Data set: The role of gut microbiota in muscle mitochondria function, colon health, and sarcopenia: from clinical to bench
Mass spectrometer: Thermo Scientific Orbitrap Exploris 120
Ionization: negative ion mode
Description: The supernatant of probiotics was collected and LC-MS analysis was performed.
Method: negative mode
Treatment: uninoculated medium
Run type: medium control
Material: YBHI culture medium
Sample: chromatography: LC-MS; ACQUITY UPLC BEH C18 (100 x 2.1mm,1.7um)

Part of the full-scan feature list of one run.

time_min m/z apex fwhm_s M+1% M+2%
2.78 588.3 3.2e5 3 - -
2.78 82.0 2.8e5 3 - -
2.78 558.3 2.5e5 5 - -
2.78 183.1 2.2e5 5 - -
2.78 538.3 2.0e5 5 - -
2.78 281.2 1.8e5 4 - -
2.79 144.0 2.7e6 3 - -
2.79 270.1 2.4e6 3 - -
2.79 389.2 2.3e6 3 - -
2.79 551.3 2.3e6 5 36 15
2.79 376.2 1.6e6 3 - -
2.79 126.0 1.5e6 4 - -
2.79 357.2 1.4e6 3 - -
2.79 448.2 1.1e6 7 25 -
2.79 400.2 9.5e5 3 - -
2.79 283.2 8.9e5 3 - -
2.79 292.1 7.7e5 4 - -
2.79 333.2 7.6e5 3 - -
2.79 476.3 7.3e5 3 - -
2.79 472.3 4.4e5 3 - -
2.79 497.3 3.6e5 5 - -
2.79 361.2 3.1e5 4 - -
2.79 350.1 2.7e5 9 - -
2.79 355.2 2.4e5 3 - -
2.80 277.1 2.9e6 7 - -
2.80 114.0 2.8e6 3 7 -
2.80 366.2 2.4e6 3 35 -
2.80 492.3 1.7e6 3 28 -
2.80 301.1 1.7e6 3 - -
2.80 617.3 1.7e6 3 39 19
2.80 345.1 1.1e6 3 - -
2.80 403.2 1.1e6 3 32 -
2.80 417.2 9.3e5 4 - -
2.80 172.1 8.6e5 4 - -
2.80 498.3 8.5e5 7 - -
2.80 485.3 6.7e5 4 - -
2.80 600.3 6.4e5 4 - -
2.80 724.4 6.3e5 4 28 -
2.80 286.1 5.0e5 4 - -
2.80 308.1 4.7e5 3 - -
2.80 542.3 4.3e5 7 - -
2.80 433.2 4.3e5 4 - -
2.80 749.5 4.3e5 4 61 -
2.80 304.0 4.2e5 4 - -
2.80 70.0 3.6e5 3 - -
2.80 349.2 3.3e5 4 - -
2.80 243.1 3.2e5 4 - -
2.80 502.3 2.6e5 3 - -
2.80 788.5 1.9e5 4 - -
2.81 290.1 5.6e5 3 - -
2.81 324.2 5.1e5 5 - -
2.81 317.1 3.0e5 5 - -
2.81 744.5 2.9e5 5 - -
2.82 281.1 1.5e6 3 - -
2.82 512.3 1.1e6 5 27 -
2.82 431.2 8.1e5 3 - -
2.82 198.1 2.1e5 14 - -
2.82 902.4 1.4e5 3 - -
2.84 536.2 1.3e6 4 - -
2.84 979.5 1.2e6 3 48 -
2.84 631.3 9.1e5 3 - -
2.84 442.2 7.3e5 4 - -
2.84 72.4 6.7e5 3 - -
2.84 857.4 5.3e5 4 - -
2.84 73.0 4.8e5 4 - -
2.84 256.1 4.6e5 5 - -
2.84 283.3 4.6e5 9 - -
2.84 475.2 4.0e5 7 - -
2.84 665.4 3.3e5 5 - -
2.84 185.1 2.6e5 16 - -
2.84 610.3 2.3e5 5 - -
2.84 758.5 1.9e5 3 - -
2.84 732.4 1.5e5 5 - -
2.85 370.2 3.1e6 4 - -
2.85 150.0 2.9e6 3 6 -
2.85 364.1 2.4e6 3 - -
2.85 564.2 2.2e6 3 30 -
2.85 72.3 2.1e6 3 - -
2.85 264.1 1.9e6 3 - -
2.85 454.3 1.9e6 6 - -
2.85 560.3 1.9e6 3 22 -
2.85 241.1 1.7e6 4 - -
2.85 391.1 1.7e6 3 38 -
2.85 470.3 1.6e6 3 - -
2.85 441.2 1.5e6 5 - -
2.85 375.1 1.3e6 3 - -
2.85 100.0 9.6e5 5 - -
2.85 443.2 9.5e5 3 - -
2.85 473.2 9.5e5 4 50 -
2.85 956.4 8.2e5 3 52 -
2.85 587.3 7.0e5 4 - -
2.85 606.3 6.8e5 3 52 -
2.85 434.2 6.6e5 3 - -
2.85 74.0 5.7e5 7 - -
2.85 556.3 5.0e5 3 - -
2.85 508.2 4.8e5 3 - -
2.85 692.3 4.1e5 3 30 -
2.85 611.1 3.7e5 3 - -
2.85 712.3 3.7e5 4 59 -
2.85 515.3 3.6e5 3 - -
2.85 506.2 3.4e5 3 - -
2.85 695.3 3.0e5 3 - -
2.85 742.4 3.0e5 5 - -
2.85 698.3 2.8e5 4 - -
2.85 192.0 2.8e5 12 - -
2.85 488.2 2.5e5 7 - -
2.85 313.1 2.4e5 6 - -
2.85 728.4 2.0e5 4 - -
2.85 297.2 1.4e5 8 - -
2.87 455.3 2.6e6 3 27 -
2.87 343.2 2.0e6 3 - -
2.87 200.1 2.0e6 3 - -
2.87 389.2 1.8e6 3 - -
2.87 472.2 1.4e6 3 - -
2.87 111.0 1.2e6 3 - -
2.87 590.2 1.2e6 2 - -
2.87 439.2 1.1e6 5 - -
2.87 347.1 9.4e5 3 - -
2.87 526.3 8.3e5 5 - -
2.87 624.2 6.5e5 3 - -
2.87 356.2 6.4e5 4 - -
2.87 397.2 6.0e5 3 - -
2.87 569.3 4.7e5 3 - -
2.87 412.2 4.3e5 3 - -
2.87 502.2 4.2e5 5 - -
2.87 230.1 4.1e5 5 - -
2.87 573.3 4.1e5 3 - -
2.87 461.2 3.9e5 11 - -
2.87 429.2 3.9e5 4 - -
2.87 462.2 3.9e5 3 - -
2.87 519.2 3.4e5 3 - -
2.87 671.3 3.3e5 3 50 -
2.87 382.2 2.7e5 3 - -
2.87 249.1 2.2e5 2 - -
2.87 718.3 2.2e5 3 - -
2.87 175.1 1.6e5 4 - -
2.88 399.2 2.6e6 4 - -
2.88 413.2 2.5e6 5 19 10
2.88 142.1 1.3e6 4 - -
2.88 566.3 1.1e6 3 37 -
2.88 102.0 1.0e6 7 - -
2.88 477.2 8.1e5 3 - -
2.88 404.2 7.6e5 3 - -
2.88 603.3 7.5e5 5 34 -
2.88 602.3 7.3e5 3 - -
2.88 600.3 6.0e5 3 - -
2.88 463.3 3.6e5 4 - -
2.88 539.3 3.3e5 3 - -
2.88 675.2 2.7e5 3 - -
2.88 446.3 1.9e5 3 - -
2.88 684.4 1.6e5 3 - -
2.89 270.1 2.0e6 3 - -
2.89 403.2 1.2e6 5 - -
2.89 348.1 1.1e6 3 - -
2.89 335.1 7.5e5 3 - -
2.89 447.2 6.7e5 3 - -
2.89 599.3 6.2e5 5 - -
2.89 313.2 5.4e5 5 - -
2.89 543.3 4.0e5 4 - -
2.89 197.1 2.8e5 3 - -
2.89 432.2 2.8e5 3 - -
2.89 451.2 1.6e5 5 - -
2.90 440.3 3.0e6 5 - -
2.90 574.3 2.3e6 5 32 -
2.90 556.3 1.3e6 4 24 -
2.90 527.3 1.2e6 3 - -
2.90 501.3 1.1e6 5 - -
2.90 359.2 9.2e5 6 - -
2.90 466.2 4.2e5 4 - -
2.90 601.3 3.9e5 3 - -
2.90 628.3 2.5e5 5 - -
2.90 597.3 1.9e5 3 - -
2.91 1098.6 2.6e6 3 62 25
2.91 409.2 9.2e5 3 - -
2.91 141.0 7.9e5 18 - -
2.91 269.2 1.5e5 7 - -
2.92 267.1 2.7e6 3 - -
2.92 176.1 2.5e6 5 - -
2.92 386.2 8.9e5 3 - -
2.92 559.3 6.6e5 4 - -
2.92 478.2 5.3e5 7 - -
2.92 337.1 3.6e5 3 - -
2.92 495.3 2.9e5 5 - -
2.93 346.1 3.0e6 3 - -
2.93 468.3 2.8e6 7 27 -
2.93 484.3 2.6e6 9 23 -
2.93 218.1 1.6e6 4 - -
2.93 273.1 1.6e6 3 - -
2.93 293.2 1.2e6 5 14 12
2.93 321.1 1.1e6 5 - -
2.93 512.3 1.1e6 3 - -
2.93 170.0 1.0e6 12 - -
2.93 371.2 7.4e5 8 - -
2.93 585.3 6.5e5 3 37 -
2.93 229.1 4.9e5 3 - -
2.93 256.1 4.9e5 3 - -
2.93 645.3 4.4e5 3 - -
2.93 286.1 4.0e5 7 - -
2.93 709.3 4.0e5 3 - -
2.93 583.3 4.0e5 11 - -
2.93 242.1 3.9e5 4 - -
2.93 407.2 3.4e5 5 - -
2.93 505.2 2.6e5 13 - -
2.93 591.3 1.7e5 5 - -
2.94 291.1 1.2e6 3 31 -
2.94 547.3 6.9e5 3 - -
2.94 240.1 4.8e5 8 - -
2.94 283.3 4.3e5 5 - -
2.94 598.2 3.3e5 3 - -
2.94 673.4 2.3e5 5 - -
2.95 143.0 2.1e6 9 - -
2.95 419.2 1.5e6 4 18 15
2.95 378.2 1.4e6 3 - -
2.95 438.2 1.3e6 3 - -
2.95 75.0 1.0e6 16 - -
2.95 517.3 1.0e6 5 - -
2.95 269.1 9.4e5 8 - -
2.95 239.1 8.1e5 9 - -
2.95 85.0 7.8e5 10 - -
2.95 320.1 7.5e5 3 - -
2.95 647.3 5.0e5 3 - -
2.95 577.3 4.5e5 5 - -
2.95 83.0 2.5e5 5 - -
2.95 95.0 2.4e5 10 - -
2.96 629.3 1.9e6 4 - -
2.96 306.1 1.7e6 5 18 -
2.96 193.0 1.6e6 9 - -
2.96 147.1 1.5e6 3 - -
2.96 118.1 1.2e6 3 - -
2.96 433.2 6.4e5 3 - -
2.96 254.2 4.5e5 5 - -
2.96 761.4 3.7e5 3 - -
2.96 112.0 2.7e5 4 - -
2.96 464.2 2.2e5 9 - -
2.98 124.0 3.0e6 3 - -
2.98 73.0 4.5e5 4 - -
2.99 488.2 2.8e6 3 26 -
2.99 405.2 2.8e6 3 11 -
2.99 569.3 1.8e6 4 - -
2.99 205.1 1.7e6 3 - -
2.99 599.3 1.3e6 3 41 -
2.99 518.2 1.3e6 3 - -
2.99 349.0 1.1e6 3 - -
2.99 471.2 1.1e6 3 - -
2.99 542.3 1.1e6 3 - -
2.99 528.3 1.1e6 3 - -
2.99 409.1 1.1e6 3 - -
2.99 563.3 1.0e6 3 - -
2.99 248.1 9.0e5 3 - -
2.99 539.2 9.0e5 4 - -
2.99 338.2 8.6e5 3 30 -
2.99 462.2 8.1e5 4 - -
2.99 397.2 7.2e5 5 - -
2.99 191.0 6.9e5 9 - -
2.99 374.2 5.9e5 5 - -
2.99 494.2 5.5e5 4 - -
2.99 459.2 5.4e5 4 - -
2.99 491.2 5.0e5 7 - -
2.99 460.2 4.3e5 6 - -
2.99 584.3 3.8e5 7 - -
2.99 532.2 3.1e5 10 - -
2.99 529.8 3.0e5 3 - -
2.99 558.3 2.1e5 4 - -
3.00 474.2 2.3e6 3 28 -
3.00 388.2 1.1e6 4 - -
3.00 235.1 7.1e5 6 - -
3.00 511.3 5.9e5 4 - -
3.00 555.3 5.4e5 7 - -
3.00 730.4 1.6e5 5 - -
3.01 514.2 1.3e6 4 26 -
3.01 467.2 8.7e5 4 - -
3.01 171.1 7.6e5 4 - -
3.01 417.2 6.8e5 3 - -
3.01 609.3 5.0e5 5 - -
3.01 504.2 3.1e5 3 - -
3.02 582.3 2.9e6 3 38 -
3.02 487.2 2.3e6 4 - -
3.02 615.3 1.9e6 5 29 -
3.02 285.1 1.8e6 3 - -
3.02 247.1 1.1e6 4 - -
3.02 415.2 9.5e5 5 42 -
3.02 272.1 6.9e5 5 - -
3.02 544.3 6.3e5 3 - -
3.02 535.3 6.3e5 2 - -
3.02 332.1 6.0e5 3 - -
3.02 642.3 4.4e5 3 - -
3.02 292.1 4.2e5 4 - -
3.02 963.6 2.9e5 9 - -
3.02 519.3 2.7e5 8 - -
3.02 456.2 1.7e5 5 - -
3.03 551.3 2.7e6 3 28 -
3.03 389.2 1.2e6 5 - -
3.03 603.2 8.7e5 3 - -
3.03 236.1 8.1e5 5 - -
3.03 424.2 8.0e5 9 - -
3.03 336.1 5.1e5 5 - -
3.03 496.2 3.5e5 3 - -
3.03 525.3 2.2e5 9 - -
3.03 541.3 1.8e5 3 - -
3.04 696.4 3.0e6 3 34 -
3.04 301.1 2.6e6 3 - -
3.04 349.2 2.2e6 3 - -
3.04 329.2 1.7e6 3 - -
3.04 326.1 1.5e6 4 - -
3.04 413.2 1.2e6 3 - -
3.04 202.1 7.5e5 3 - -
3.04 341.2 7.3e5 3 - -
3.04 368.2 5.8e5 3 - -
3.04 210.1 2.8e5 6 - -
3.04 281.2 2.0e5 13 - -
3.05 163.0 1.1e6 4 - -
3.05 371.3 6.8e5 4 28 -
3.05 98.0 3.1e5 16 - -
3.06 283.1 7.5e5 3 - -
3.07 278.0 2.2e6 4 31 -
3.07 218.0 1.1e6 4 - -
3.07 422.0 7.5e5 2 - -
3.07 237.1 7.1e5 2 - -
3.07 520.0 4.4e5 4 - -
3.07 324.0 3.3e5 3 - -
3.09 214.0 2.9e6 5 - -
3.09 200.0 6.9e5 3 - -
3.09 492.1 6.8e5 3 - -
3.09 590.1 4.5e5 3 51 -
3.09 327.1 4.3e5 5 - -
3.09 548.2 4.2e5 4 - -
3.09 504.3 4.2e5 3 - -
3.09 414.1 3.2e5 9 - -
3.09 395.1 3.1e5 4 - -
3.09 463.0 2.4e5 5 - -
3.09 688.0 2.4e5 4 - -
3.09 324.2 2.3e5 3 - -
3.09 376.0 2.2e5 3 - -
3.09 406.2 1.9e5 3 - -
3.09 482.2 1.8e5 3 - -
3.09 246.0 1.5e5 5 - -
3.10 271.1 2.8e6 3 - -
3.10 612.3 2.3e6 3 34 11
3.10 185.1 1.8e6 3 - -
3.10 228.1 1.7e6 5 - -
3.10 467.0 6.5e5 4 - -
3.10 342.1 6.0e5 4 - -
3.10 237.9 4.4e5 3 - -
3.10 529.2 4.2e5 3 16 -
3.10 710.3 4.0e5 3 39 -
3.10 884.8 2.8e5 4 - -
3.10 538.1 2.3e5 2 - -
3.10 424.0 2.1e5 4 - -
3.10 317.1 2.0e5 3 - -
3.10 469.1 1.8e5 3 - -
3.10 132.0 1.7e5 5 - -
3.10 808.2 1.7e5 3 - -
3.10 511.2 1.5e5 4 - -
3.10 325.1 1.4e5 4 - -
3.10 665.0 1.4e5 3 - -
3.11 648.9 2.9e6 3 12 21
3.11 744.9 2.9e6 3 21 -
3.11 408.0 2.8e6 3 34 16
3.11 506.0 2.3e6 3 35 -
3.11 746.9 1.6e6 3 - -
3.11 603.9 1.5e6 3 23 29
3.11 842.8 1.4e6 3 22 -
3.11 701.9 1.1e6 3 - -
3.11 844.8 8.5e5 3 16 -
3.11 799.9 7.4e5 3 - -
3.11 140.0 7.3e5 3 - -
3.11 310.0 7.0e5 3 - -
3.11 508.0 7.0e5 3 47 -
3.11 454.9 6.4e5 4 - -
3.11 940.8 5.9e5 3 - -
3.11 310.9 5.4e5 5 25 24
3.11 784.8 5.0e5 5 24 -
3.11 703.9 4.9e5 3 - -
3.11 748.9 4.3e5 3 - -
3.11 942.8 4.3e5 3 - -
3.11 688.8 4.0e5 5 - -
3.11 882.8 3.6e5 5 33 -
3.11 801.9 3.6e5 3 - -
3.11 786.8 3.5e5 5 - -
3.11 294.1 3.0e5 2 - -
3.11 846.8 2.9e5 3 - -
3.11 980.7 2.6e5 3 - -
3.11 874.4 2.6e5 4 - -
3.11 1038.8 2.2e5 3 - -
3.11 433.9 2.1e5 3 - -
3.11 470.2 1.9e5 3 - -
3.11 338.9 1.5e5 4 - -
3.12 982.7 2.0e5 3 - -
3.12 728.3 1.4e5 3 - -
3.13 453.2 2.8e6 5 22 -
3.13 491.2 1.2e6 5 - -
3.13 836.4 7.7e5 5 42 -
3.13 686.8 7.6e5 5 - -
3.13 589.2 6.7e5 5 - -
3.13 184.1 5.1e5 3 - -
3.13 588.8 4.4e5 5 - -
3.13 410.9 3.2e5 4 - -
3.13 687.1 3.1e5 4 - -
3.13 1080.7 1.4e5 3 - -
3.14 630.3 8.2e5 5 27 -
